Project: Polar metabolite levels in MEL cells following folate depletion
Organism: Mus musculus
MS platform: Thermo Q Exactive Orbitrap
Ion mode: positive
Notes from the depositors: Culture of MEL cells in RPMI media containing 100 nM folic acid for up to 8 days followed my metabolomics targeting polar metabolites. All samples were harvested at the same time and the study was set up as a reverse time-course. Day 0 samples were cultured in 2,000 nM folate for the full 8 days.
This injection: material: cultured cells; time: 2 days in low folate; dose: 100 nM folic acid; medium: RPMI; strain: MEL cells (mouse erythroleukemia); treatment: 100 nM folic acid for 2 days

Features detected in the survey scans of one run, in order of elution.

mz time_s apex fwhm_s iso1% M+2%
229.101 322 7.1e4 16 - -
250.080 322 6.8e4 15 - -
164.045 322 6.7e4 15 - -
188.092 323 1.2e5 55 - -
125.082 323 6.9e4 40 - -
173.092 324 2.5e5 17 - -
308.117 324 1.0e5 28 31 -
211.169 324 7.4e4 45 - -
692.557 324 6.7e4 20 - -
189.179 326 7.8e4 17 - -
200.092 326 7.6e4 20 - -
273.157 327 1.5e5 9 - -
139.113 327 1.0e5 7 - -
111.055 327 8.9e4 23 - -
216.058 327 8.7e4 23 - -
810.598 327 8.1e4 14 - -
156.077 327 7.5e4 17 - -
211.180 327 6.7e4 16 - -
294.154 327 5.9e4 22 - -
773.624 329 1.4e5 26 - -
250.051 329 1.2e5 10 - -
258.108 329 8.7e4 9 - -
806.568 329 8.3e4 19 - -
783.571 329 7.9e4 9 - -
163.133 329 7.3e4 36 - -
112.076 329 6.5e4 9 - -
238.228 329 6.3e4 7 - -
84.508 329 6.3e4 10 - -
276.195 330 5.3e5 276 - -
132.097 330 3.0e5 11 - -
176.066 330 2.9e5 20 - -
138.122 330 1.5e5 17 - -
290.134 330 1.5e5 29 - -
308.091 330 1.0e5 12 - -
756.552 330 9.6e4 16 - -
768.588 330 9.2e4 14 - -
212.091 330 9.2e4 6 - -
648.462 330 8.3e4 64 - -
132.095 330 8.2e4 13 - -
129.066 330 8.2e4 14 - -
132.061 330 8.0e4 7 - -
201.087 330 7.9e4 14 - -
809.587 330 7.4e4 24 - -
266.091 330 7.2e4 23 - -
832.585 330 6.6e4 7 - -
199.049 330 6.6e4 26 - -
732.588 330 6.5e4 13 - -
372.274 330 6.1e4 4 - -
371.237 331 6.0e4 14 - -
209.092 332 4.4e5 16 - -
144.102 332 1.4e5 17 - -
240.142 332 1.0e5 71 - -
142.123 332 1.0e5 52 - -
261.121 332 8.3e4 19 - -
789.617 332 8.1e4 17 - -
192.066 332 7.7e4 14 - -
91.743 332 7.4e4 9 - -
246.145 332 7.1e4 13 - -
269.124 332 6.9e4 10 - -
275.233 332 6.0e4 4 - -
469.436 332 1.8e5 20 - -
143.154 333 4.7e5 260 - -
72.081 333 4.6e5 160 - -
221.092 333 3.4e5 19 - -
370.233 333 2.7e5 18 - -
133.099 333 1.8e5 16 - -
252.102 333 1.5e5 16 - -
330.060 333 1.5e5 58 - -
241.059 333 1.5e5 225 - -
257.152 333 1.3e5 3 - -
228.123 333 1.1e5 27 - -
747.573 333 8.8e4 10 - -
308.043 333 8.3e4 20 - -
326.193 333 7.9e4 7 - -
369.213 333 7.5e4 16 - -
814.686 333 7.5e4 23 - -
763.594 333 7.4e4 7 - -
814.631 333 7.1e4 16 - -
780.552 333 6.8e4 19 - -
203.103 333 6.7e4 36 - -
255.145 333 6.3e4 22 - -
272.138 333 6.3e4 4 - -
294.181 333 6.2e4 11 - -
229.155 333 6.0e4 6 - -
125.107 333 6.0e4 6 - -
258.170 333 6.0e4 13 - -
213.098 335 5.8e5 56 - -
190.107 335 4.8e5 86 - -
243.170 335 3.1e5 22 - -
236.124 335 2.8e5 22 - -
213.196 335 2.1e5 27 - -
174.998 335 1.4e5 132 - -
189.087 335 1.1e5 55 - -
141.123 335 1.1e5 16 - -
148.025 335 1.0e5 138 - -
775.639 335 8.3e4 16 - -
166.098 335 8.3e4 46 - -
189.179 335 8.0e4 14 - -
678.506 335 7.6e4 14 - -
372.154 335 6.7e4 14 - -
170.118 335 6.4e4 26 - -
172.153 335 6.3e4 6 - -
270.074 335 6.1e4 11 - -
332.145 335 8.9e4 33 - -
132.062 336 8.4e4 11 - -
134.109 336 8.4e4 17 - -
344.316 336 8.3e4 4 - -
200.128 336 7.1e4 27 - -
253.979 336 7.0e4 9 - -
470.440 336 6.6e4 17 - -
281.086 337 2.7e5 18 4 -
343.295 337 8.6e4 4 - -
190.126 337 7.1e4 7 - -
169.170 337 7.0e4 11 - -
458.275 337 6.3e4 4 - -
377.203 337 6.1e4 30 - -
187.108 339 6.9e4 13 - -
148.097 340 7.9e4 14 - -
251.981 342 1.2e5 7 - -
269.211 342 8.5e4 83 - -
768.587 342 7.6e4 6 - -
110.035 342 7.2e4 9 - -
167.154 343 6.0e5 208 - -
297.058 343 2.1e5 258 - -
132.107 343 1.3e5 7 - -
212.164 343 1.0e5 267 - -
358.222 343 7.6e4 4 - -
126.066 343 6.5e4 30 - -
162.068 345 3.5e5 23 - -
84.056 345 1.3e5 14 - -
162.131 345 8.8e4 7 - -
570.457 345 7.3e4 13 - -
136.022 345 6.5e4 10 - -
162.066 346 2.2e5 6 - -
311.149 346 1.4e5 24 - -
247.166 346 1.1e5 99 - -
344.228 346 9.3e4 4 - -
257.153 346 9.0e4 16 - -
88.051 346 8.9e4 13 - -
228.142 346 7.7e4 14 - -
416.374 346 6.0e4 11 - -
344.163 346 3.3e5 26 22 -
285.108 347 9.3e4 17 - -
128.045 347 9.2e4 20 - -
184.133 347 7.6e4 13 - -
288.119 347 6.7e4 13 - -
297.165 349 1.4e5 17 - -
201.160 349 6.7e4 7 - -
230.175 349 6.2e4 6 - -
210.196 350 7.0e5 187 - -
339.180 350 7.9e4 19 - -
217.095 350 7.6e4 11 - -
766.536 350 6.6e4 10 - -
354.983 350 6.0e4 4 - -
162.069 352 5.1e5 16 - -
132.097 352 1.4e5 6 - -
360.363 352 8.1e4 3 - -
129.103 352 7.9e4 10 - -
113.054 353 2.4e5 14 - -
200.032 353 1.6e5 19 - -
115.061 353 1.4e5 17 - -
343.295 353 7.4e4 4 - -
421.335 353 7.4e4 6 - -
129.139 353 6.7e4 49 - -
113.048 353 6.3e4 10 - -
258.170 353 6.2e4 6 - -
211.169 353 6.0e4 11 - -
223.094 355 6.8e5 11 - -
184.058 355 6.6e5 20 - -
234.097 355 3.2e5 23 - -
162.130 355 1.6e5 11 - -
252.108 355 1.1e5 14 - -
203.184 355 9.2e4 13 - -
238.105 355 9.1e4 6 - -
281.174 355 6.6e4 4 - -
273.119 356 3.4e5 11 - -
211.200 356 1.0e5 72 - -
168.158 356 9.1e4 30 - -
225.072 356 8.3e4 13 - -
681.483 356 7.9e4 6 - -
133.134 356 7.5e4 10 - -
340.268 356 7.1e4 4 - -
227.103 356 6.8e4 14 - -
84.044 357 7.8e5 29 - -
126.054 357 3.5e5 17 - -
206.040 357 2.9e5 27 - -
143.056 357 1.3e5 19 - -
138.122 357 1.2e5 16 - -
91.743 357 1.1e5 13 - -
142.123 357 9.7e4 14 - -
274.090 357 8.0e4 19 - -
311.185 357 7.1e4 7 - -
340.259 357 6.1e4 4 - -
144.066 359 3.3e5 29 - -
370.233 359 3.0e5 20 - -
132.107 359 2.9e5 10 - -
163.073 359 2.8e5 26 - -
131.053 359 1.9e5 27 - -
173.056 359 1.8e5 29 - -
128.058 359 1.8e5 17 - -
415.042 359 1.7e5 105 - -
300.120 359 1.4e5 14 - -
252.102 359 1.4e5 17 - -
195.038 359 9.7e4 13 - -
308.043 359 8.5e4 5 - -
132.142 359 8.4e4 10 - -
226.191 359 7.5e4 11 - -
148.097 359 7.3e4 6 - -
368.425 359 7.3e4 7 - -
134.032 359 7.1e4 7 - -
260.124 359 6.9e4 7 - -
400.243 359 6.6e4 26 - -
372.154 359 6.4e4 6 - -
342.049 359 6.1e4 6 - -
127.073 360 1.5e5 16 - -
417.040 360 1.1e5 80 - -
228.123 360 7.8e4 7 - -
354.124 360 7.0e4 4 - -
171.186 360 6.7e4 6 - -
168.090 362 1.8e5 27 - -
117.074 362 1.6e5 27 - -
772.584 362 1.0e5 16 - -
334.124 362 9.3e4 15 - -
425.301 362 7.7e4 13 - -
354.284 362 6.3e4 4 - -
218.113 363 2.2e5 34 - -
193.064 363 1.3e5 65 - -
304.150 363 1.2e5 10 - -
139.114 363 1.0e5 11 - -
132.061 363 9.2e4 16 - -
280.150 363 8.2e4 13 - -
266.091 363 7.8e4 6 - -
315.140 363 6.6e4 4 - -
273.048 363 6.4e4 6 - -
316.212 363 6.3e4 9 - -
458.275 363 6.1e4 14 - -
137.046 365 3.8e5 19 - -
132.107 365 2.1e5 11 - -
82.014 365 9.9e4 72 - -
91.743 365 7.6e4 17 - -
297.242 365 7.2e4 4 - -
345.179 365 6.4e4 4 - -
162.071 366 6.6e5 10 - -
745.593 366 8.8e4 20 - -
314.147 366 8.6e4 15 - -
291.070 366 8.4e4 16 - -
344.243 366 7.7e4 10 - -
207.124 366 6.2e4 7 - -
269.088 368 2.1e5 20 - -
680.479 369 1.0e5 37 - -
100.112 369 9.8e4 86 - -
400.305 369 7.5e4 7 - -
153.051 369 6.9e4 70 - -
114.055 369 6.8e4 36 - -
283.190 369 6.5e4 9 - -
350.192 369 6.0e4 4 - -
166.098 370 6.7e4 9 - -
243.207 370 6.1e4 10 - -
328.223 372 7.4e4 7 - -
171.186 372 7.0e4 13 - -
136.022 372 6.4e4 7 - -
773.623 372 6.4e4 9 - -
169.170 372 6.2e4 17 - -
360.978 373 9.3e4 3 - -
228.123 373 7.0e4 17 - -
240.142 373 6.5e4 40 - -
196.083 373 6.5e4 43 - -
228.232 375 7.7e4 66 - -
151.057 378 1.2e5 9 - -
279.046 378 8.8e4 30 - -
201.087 378 6.1e4 14 - -
150.052 379 1.1e5 9 - -
155.154 379 1.0e5 22 - -
168.158 379 7.5e4 10 - -
146.027 379 7.2e4 36 - -
203.184 379 6.7e4 19 - -
342.227 379 6.4e4 7 - -
207.061 380 2.8e5 37 - -
238.092 380 1.5e5 19 - -
332.163 380 9.0e4 24 - -
156.066 380 7.7e4 10 - -
134.035 380 6.6e4 19 - -
227.102 380 6.1e4 22 - -
199.108 382 4.9e5 22 - -
148.043 382 2.6e5 22 - -
186.168 382 1.6e5 29 - -
215.131 382 1.3e5 19 - -
102.055 382 1.3e5 35 - -
150.064 382 9.5e4 14 - -
155.075 382 9.2e4 24 - -
146.060 382 6.8e4 14 - -
152.054 383 8.1e5 22 - -
210.061 383 5.5e5 32 7 -
235.092 383 3.0e5 54 - -
104.053 383 2.8e5 24 - -
182.190 383 1.7e5 27 - -
151.058 383 1.2e5 12 - -
159.092 383 1.2e5 22 - -
157.072 383 1.1e5 20 - -
243.053 383 7.5e4 26 - -
166.053 383 7.1e4 13 - -
428.084 384 7.3e4 4 - -
162.112 385 1.2e5 22 - -
234.982 385 9.4e4 68 - -
131.162 385 7.6e4 16 - -
353.191 385 7.4e4 22 - -
140.044 386 1.2e5 22 - -
271.201 386 6.8e4 23 - -
155.069 388 6.2e5 20 - -
158.068 388 6.0e5 23 - -
109.063 388 2.0e5 23 - -
154.056 388 1.7e5 22 - -
203.103 388 1.4e5 24 - -
283.123 388 1.3e5 17 - -
193.054 388 8.2e4 30 - -
264.155 389 2.1e5 42 - -
120.066 389 1.1e5 33 - -
241.079 389 8.1e4 32 - -
362.119 389 7.8e4 19 - -
570.457 389 6.1e4 30 - -
371.147 390 2.5e5 13 14 -
377.162 390 2.4e5 11 5 -
426.187 390 1.1e5 13 - -
195.062 390 9.3e4 27 - -
232.092 390 7.8e4 19 - -
82.014 390 7.6e4 45 - -
125.107 392 7.3e4 59 - -
152.062 392 7.1e4 20 - -
365.172 393 2.7e5 16 - -
168.066 393 1.6e5 23 - -
325.160 393 1.4e5 14 18 -
292.155 393 9.1e4 16 - -
372.132 393 7.9e4 17 - -
467.168 393 6.8e4 16 - -
238.228 393 6.1e4 62 - -
269.159 394 7.7e4 16 - -
248.094 395 1.5e5 19 - -
371.128 396 6.6e5 17 - -
138.055 396 5.6e5 23 - -
260.053 396 5.2e5 19 - -
144.066 396 4.7e5 22 - -
293.151 396 3.3e5 16 13 -
370.132 396 1.4e5 19 - -
230.083 396 1.3e5 16 - -
326.071 396 9.9e4 19 - -
245.160 396 9.7e4 16 - -
348.052 396 9.0e4 11 - -
364.176 396 7.9e4 15 - -
465.169 396 6.5e4 12 45 -
266.160 396 6.1e4 11 - -
310.197 398 1.4e5 20 - -
228.123 398 6.1e4 28 - -
126.055 399 1.9e5 35 - -
139.018 399 6.0e4 44 - -
286.212 401 7.6e4 52 - -
246.095 402 3.1e5 19 - -
164.067 402 6.1e4 37 - -
383.399 402 6.2e5 61 28 4
90.091 403 1.8e5 22 - -
118.123 403 1.5e5 17 - -
166.107 406 1.9e5 17 - -
150.112 408 9.9e4 78 - -
178.123 409 2.3e5 30 - -
166.086 411 7.2e4 37 - -
240.156 412 8.1e4 15 - -
156.150 414 3.2e5 155 - -
158.165 415 8.0e5 374 9 -
229.154 415 2.1e5 31 - -
190.013 415 1.7e5 16 - -
161.165 415 1.4e5 25 - -
197.114 415 1.2e5 15 - -
171.186 415 7.2e4 53 - -
237.108 417 5.0e5 53 - -
429.245 417 1.6e5 20 23 -
203.139 417 1.1e5 18 - -
217.191 418 1.5e5 101 - -
230.006 418 9.5e4 39 - -
286.661 418 1.1e5 11 - -
168.077 420 1.7e5 19 - -
129.102 420 1.6e5 19 - -
158.154 421 7.2e5 22 10 -
185.184 421 2.0e5 108 - -
177.088 421 1.2e5 16 - -
188.176 423 6.7e5 217 - -
141.139 423 5.4e5 331 - -
280.150 423 2.4e5 15 4 -
128.953 423 1.3e5 30 - -
117.139 423 9.6e4 57 - -
145.170 423 8.2e4 61 - -
198.087 423 7.9e4 22 - -
199.001 423 6.9e4 21 - -
245.149 423 6.2e4 44 - -
166.072 426 7.9e5 14 - -
181.028 426 7.3e5 30 8 -
140.002 426 6.6e5 32 - -
264.155 426 3.0e5 12 9 -
149.014 426 1.2e5 50 - -
125.025 426 1.2e5 28 - -
98.975 426 1.0e5 28 - -
184.046 426 7.1e4 13 - -
